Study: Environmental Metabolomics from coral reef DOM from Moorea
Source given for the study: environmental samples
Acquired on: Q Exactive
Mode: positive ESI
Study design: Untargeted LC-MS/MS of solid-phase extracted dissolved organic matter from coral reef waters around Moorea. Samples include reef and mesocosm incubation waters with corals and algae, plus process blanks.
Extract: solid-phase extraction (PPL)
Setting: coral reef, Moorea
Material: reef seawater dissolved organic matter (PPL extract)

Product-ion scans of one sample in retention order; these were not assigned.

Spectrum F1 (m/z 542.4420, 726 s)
83.0859 (int. 397);
95.0855 (int. 156);
97.1013 (int. 333);
109.1014 (int. 190);
111.1170 (int. 265);
123.1168 (int. 163);
177.1279 (int. 125);
179.1067 (int. 234);
181.0866 (int. 206);
197.1174 (int. 197);
199.1695 (int. 212);
223.1330 (int. 129);
237.1489 (int. 133);
237.2576 (int. 306);
277.2890 (int. 328);
387.3635 (int. 170);
415.3578 (int. 966);
433.3679 (int. 999);
443.3538 (int. 178);
447.3943 (int. 184);
465.3942 (int. 595);
475.3800 (int. 158)

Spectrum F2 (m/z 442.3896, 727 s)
81.0701 (int. 154);
83.0858 (int. 180);
95.0855 (int. 159);
97.1012 (int. 109);
105.0700 (int. 154);
107.0857 (int. 104);
109.0653 (int. 72);
109.1014 (int. 166);
123.1168 (int. 163);
133.1012 (int. 340);
135.1167 (int. 81);
151.1120 (int. 359);
169.1225 (int. 78);
179.1068 (int. 999);
247.2431 (int. 140);
265.2524 (int. 206);
329.3211 (int. 89);
347.3311 (int. 251);
365.3415 (int. 118);
375.3263 (int. 762);
393.3372 (int. 145);
407.3523 (int. 141)

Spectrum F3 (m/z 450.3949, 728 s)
81.0703 (int. 36);
95.0855 (int. 57);
109.1013 (int. 126);
119.0858 (int. 35);
137.0968 (int. 48);
154.1228 (int. 570);
168.1752 (int. 37);
186.1491 (int. 999);
186.1850 (int. 229)

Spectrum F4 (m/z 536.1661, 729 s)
91.0575 (int. 129);
149.0451 (int. 126);
167.0557 (int. 299);
221.0848 (int. 24);
223.0639 (int. 42);
225.0433 (int. 50);
239.0953 (int. 83);
281.0510 (int. 101);
283.0305 (int. 69);
299.0617 (int. 999);
344.9771 (int. 149);
359.0292 (int. 79);
415.0373 (int. 118);
503.1079 (int. 37)

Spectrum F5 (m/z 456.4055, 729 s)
81.0702 (int. 98);
83.0858 (int. 999);
95.0856 (int. 139);
97.1013 (int. 156);
109.1012 (int. 183);
111.1170 (int. 76);
123.1170 (int. 691);
137.1326 (int. 522);
143.1068 (int. 147);
151.1483 (int. 61);
165.1644 (int. 48);
235.2417 (int. 84);
253.2527 (int. 269);
277.2895 (int. 62);
281.2476 (int. 348);
333.3517 (int. 321);
343.3384 (int. 79);
361.3471 (int. 441);
379.3578 (int. 528);
389.3424 (int. 212);
425.3628 (int. 207);
447.3463 (int. 57)

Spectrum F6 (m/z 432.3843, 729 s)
79.0545 (int. 21);
81.0702 (int. 27);
91.0543 (int. 195);
93.0700 (int. 339);
95.0856 (int. 50);
107.0857 (int. 52);
108.0809 (int. 20);
109.0648 (int. 28);
110.0968 (int. 36);
117.0698 (int. 29);
119.0857 (int. 793);
121.1016 (int. 29);
123.0806 (int. 22);
125.0964 (int. 23);
136.1123 (int. 999);
138.1279 (int. 46);
151.1119 (int. 375);
168.1385 (int. 450);
282.2798 (int. 24);
400.3577 (int. 80)

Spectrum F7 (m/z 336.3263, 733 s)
81.0701 (int. 839);
83.0857 (int. 529);
90.9769 (int. 181);
93.0700 (int. 191);
95.0857 (int. 999);
97.1013 (int. 424);
107.0857 (int. 189);
109.1014 (int. 627);
111.1170 (int. 150);
119.0859 (int. 142);
121.1014 (int. 335);
123.1171 (int. 356);
133.1014 (int. 258);
135.1169 (int. 277);
137.1328 (int. 143);
147.1169 (int. 229);
149.1327 (int. 145);
161.1327 (int. 184);
175.1484 (int. 162);
301.2890 (int. 504);
319.2997 (int. 742);
336.3264 (int. 291)

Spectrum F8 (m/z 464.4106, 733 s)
81.0702 (int. 41);
91.0543 (int. 22);
109.1014 (int. 20);
123.1169 (int. 27);
133.1014 (int. 32);
168.1386 (int. 840);
200.1648 (int. 999);
432.3841 (int. 64)

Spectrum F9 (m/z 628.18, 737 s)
91.0575 (int. 477);
149.0449 (int. 70);
163.0610 (int. 68);
167.0555 (int. 172);
181.0713 (int. 115);
237.0798 (int. 401);
238.0802 (int. 135);
239.0736 (int. 165);
239.0990 (int. 180);
241.0934 (int. 102);
285.0094 (int. 325);
286.0102 (int. 129);
287.0077 (int. 204);
299.0616 (int. 256);
300.0653 (int. 99);
301.0596 (int. 223);
355.0706 (int. 616);
356.0715 (int. 366);
357.0686 (int. 999);
373.0773 (int. 63);
375.0800 (int. 126);
420.9931 (int. 104)

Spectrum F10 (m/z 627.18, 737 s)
91.0575 (int. 394);
149.0449 (int. 61);
163.0612 (int. 65);
167.0554 (int. 114);
181.0709 (int. 104);
237.0799 (int. 431);
238.0803 (int. 243);
239.0950 (int. 189);
240.0963 (int. 80);
268.9785 (int. 54);
285.0096 (int. 309);
286.0102 (int. 267);
299.0614 (int. 220);
300.0620 (int. 192);
345.9764 (int. 42);
355.0708 (int. 671);
356.0713 (int. 999);
372.0656 (int. 48);
373.0813 (int. 83);
374.0810 (int. 100);
419.9982 (int. 86);
438.2870 (int. 42)

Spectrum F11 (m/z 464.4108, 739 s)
81.0701 (int. 33);
91.0542 (int. 22);
95.0856 (int. 22);
109.1011 (int. 29);
123.1171 (int. 22);
133.1013 (int. 25);
154.1229 (int. 34);
168.1385 (int. 771);
200.1647 (int. 999);
432.3846 (int. 73)

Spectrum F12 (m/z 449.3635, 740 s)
81.0700 (int. 530);
93.0700 (int. 221);
95.0855 (int. 882);
107.0856 (int. 593);
109.1012 (int. 548);
119.0861 (int. 185);
121.1016 (int. 198);
123.1169 (int. 530);
133.1013 (int. 246);
135.1168 (int. 214);
145.1015 (int. 622);
147.1171 (int. 250);
149.1329 (int. 212);
159.1168 (int. 204);
189.1640 (int. 185);
203.1791 (int. 180);
205.1952 (int. 196);
315.3043 (int. 565);
339.3044 (int. 204);
381.3148 (int. 219);
413.3421 (int. 999);
431.3515 (int. 433)

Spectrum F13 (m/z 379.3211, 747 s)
81.0701 (int. 35);
83.0858 (int. 43);
93.0699 (int. 43);
95.0857 (int. 776);
97.1013 (int. 330);
109.1014 (int. 43);
119.0857 (int. 209);
121.1014 (int. 46);
123.0806 (int. 999);
123.1166 (int. 33);
133.1013 (int. 58);
135.1169 (int. 25);
137.0961 (int. 42);
149.1324 (int. 36);
163.1481 (int. 27);
219.2109 (int. 77);
237.2216 (int. 94);
255.2319 (int. 75);
315.3052 (int. 40);
333.3153 (int. 165);
361.3108 (int. 325);
379.3220 (int. 427)

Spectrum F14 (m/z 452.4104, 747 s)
81.0701 (int. 38);
84.0807 (int. 23);
95.0857 (int. 24);
182.1541 (int. 864);
214.1804 (int. 999);
420.3854 (int. 24)

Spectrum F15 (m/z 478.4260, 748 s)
81.0701 (int. 47);
84.0809 (int. 22);
95.0855 (int. 30);
135.1170 (int. 24);
147.1171 (int. 23);
182.1541 (int. 815);
214.1804 (int. 999);
446.4000 (int. 84)

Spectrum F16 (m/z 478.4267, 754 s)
81.0701 (int. 37);
95.0856 (int. 27);
135.1168 (int. 23);
182.1542 (int. 624);
214.1804 (int. 999);
446.4000 (int. 65);
478.4315 (int. 269)

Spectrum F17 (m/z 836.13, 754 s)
91.0575 (int. 718);
107.0524 (int. 306);
149.0451 (int. 285);
163.0607 (int. 98);
167.0557 (int. 653);
181.0712 (int. 250);
225.0436 (int. 95);
239.0953 (int. 144);
282.9943 (int. 107);
285.0094 (int. 238);
299.0615 (int. 290);
344.9768 (int. 168);
371.0654 (int. 999);
418.9951 (int. 383);
460.9514 (int. 108);
505.0511 (int. 263);
534.9704 (int. 180);
594.9379 (int. 255);
668.9567 (int. 311);
683.0082 (int. 82);
757.0300 (int. 94);
787.0751 (int. 197)

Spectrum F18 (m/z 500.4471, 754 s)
81.0702 (int. 85);
90.9768 (int. 42);
91.0544 (int. 129);
93.0700 (int. 999);
95.0856 (int. 105);
105.0700 (int. 109);
107.0856 (int. 42);
110.0968 (int. 167);
119.0857 (int. 107);
121.1012 (int. 110);
131.0857 (int. 95);
133.1015 (int. 49);
135.1166 (int. 83);
145.1016 (int. 303);
149.1329 (int. 107);
159.1171 (int. 174);
161.1328 (int. 702);
173.1328 (int. 141);
201.1640 (int. 626);
219.1748 (int. 343);
236.2012 (int. 314);
282.2784 (int. 143)

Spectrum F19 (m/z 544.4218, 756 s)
81.0702 (int. 123);
83.0858 (int. 55);
87.0442 (int. 82);
95.0856 (int. 29);
97.1016 (int. 45);
99.0806 (int. 591);
101.0599 (int. 999);
109.1013 (int. 32);
119.0705 (int. 205);
121.1017 (int. 27);
129.0913 (int. 47);
131.0703 (int. 66);
149.1331 (int. 28);
187.1332 (int. 96);
199.1327 (int. 49);
217.1441 (int. 52);
247.2425 (int. 62);
265.2527 (int. 69);
283.2626 (int. 33);
409.3319 (int. 216);
447.3477 (int. 28);
527.3949 (int. 770)

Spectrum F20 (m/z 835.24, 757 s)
91.0576 (int. 999);
149.0452 (int. 280);
167.0557 (int. 537);
168.0565 (int. 164);
221.0848 (int. 179);
225.0430 (int. 224);
239.0953 (int. 657);
240.0957 (int. 243);
241.0935 (int. 235);
285.0091 (int. 407);
286.0099 (int. 216);
287.0069 (int. 229);
299.0621 (int. 769);
300.0630 (int. 569);
301.0601 (int. 452);
355.0709 (int. 549);
356.0713 (int. 774);
357.0687 (int. 665);
358.0687 (int. 410);
359.0293 (int. 203);
360.0305 (int. 185);
361.0272 (int. 203)

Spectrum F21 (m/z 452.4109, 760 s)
95.0856 (int. 33);
109.1014 (int. 129);
119.0856 (int. 30);
136.1122 (int. 21);
137.0963 (int. 41);
154.1229 (int. 719);
186.1491 (int. 999);
411.2155 (int. 31)

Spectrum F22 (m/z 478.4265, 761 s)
81.0702 (int. 20);
93.0700 (int. 21);
95.0857 (int. 43);
109.1014 (int. 108);
111.1169 (int. 22);
119.0856 (int. 24);
137.0963 (int. 45);
154.1229 (int. 599);
182.1542 (int. 32);
186.1492 (int. 999);
214.1804 (int. 28);
446.4006 (int. 43)

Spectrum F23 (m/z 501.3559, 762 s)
75.0012 (int. 60);
85.0140 (int. 52);
88.0588 (int. 46);
90.9767 (int. 55);
93.0699 (int. 63);
109.1283 (int. 49);
198.7769 (int. 47);
237.9728 (int. 50);
309.3148 (int. 55);
501.3539 (int. 999)

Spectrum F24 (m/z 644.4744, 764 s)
81.0702 (int. 118);
87.0442 (int. 38);
99.0806 (int. 219);
101.0599 (int. 999);
119.0705 (int. 122);
129.0914 (int. 20);
131.0704 (int. 56);
187.1332 (int. 37);
199.1331 (int. 233);
287.2737 (int. 24);
305.2837 (int. 72);
333.2790 (int. 86);
351.2899 (int. 92);
509.3847 (int. 21);
567.4276 (int. 41);
595.4216 (int. 355);
627.4471 (int. 50)

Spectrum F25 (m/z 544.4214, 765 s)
81.0701 (int. 135);
83.0859 (int. 37);
87.0441 (int. 70);
95.0857 (int. 28);
97.1013 (int. 46);
99.0806 (int. 562);
101.0598 (int. 999);
109.1009 (int. 26);
111.0807 (int. 25);
119.0704 (int. 199);
129.0911 (int. 46);
131.0704 (int. 71);
187.1329 (int. 112);
199.1330 (int. 66);
217.1436 (int. 56);
247.2424 (int. 66);
265.2528 (int. 79);
283.2618 (int. 24);
381.3373 (int. 29);
409.3318 (int. 316);
447.3473 (int. 23);
527.3948 (int. 905)

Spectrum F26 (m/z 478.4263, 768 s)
95.0857 (int. 40);
109.1016 (int. 92);
119.0857 (int. 21);
137.0960 (int. 28);
154.1229 (int. 462);
186.1492 (int. 999);
446.4022 (int. 42)

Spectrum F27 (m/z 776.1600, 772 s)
91.0576 (int. 199);
107.0524 (int. 114);
149.0452 (int. 57);
163.0608 (int. 73);
167.0557 (int. 132);
181.0714 (int. 150);
225.0433 (int. 55);
237.0785 (int. 27);
285.0097 (int. 59);
299.0620 (int. 42);
324.9867 (int. 46);
341.0175 (int. 61);
342.9977 (int. 76);
357.0133 (int. 197);
359.0292 (int. 592);
371.0656 (int. 411);
418.9957 (int. 37);
445.0844 (int. 999);
727.1071 (int. 30)

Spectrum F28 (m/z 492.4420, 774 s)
81.0702 (int. 21);
95.0861 (int. 71);
196.1699 (int. 753);
228.1963 (int. 999);
460.4145 (int. 86)

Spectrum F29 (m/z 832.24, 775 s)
91.0575 (int. 664);
114.0734 (int. 43);
149.0451 (int. 166);
167.0557 (int. 408);
221.0847 (int. 174);
225.0434 (int. 263);
227.0227 (int. 40);
239.0953 (int. 567);
268.9784 (int. 67);
281.0509 (int. 102);
283.0305 (int. 68);
285.0098 (int. 481);
299.0617 (int. 986);
303.0204 (int. 45);
344.9771 (int. 162);
355.0705 (int. 999);
359.0291 (int. 305);
373.0812 (int. 107);
415.0373 (int. 105);
418.9959 (int. 99);
429.0895 (int. 78);
447.3476 (int. 37)

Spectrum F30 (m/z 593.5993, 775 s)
309.3264 (int. 318);
310.3105 (int. 999);
327.3371 (int. 186);
593.5938 (int. 101)
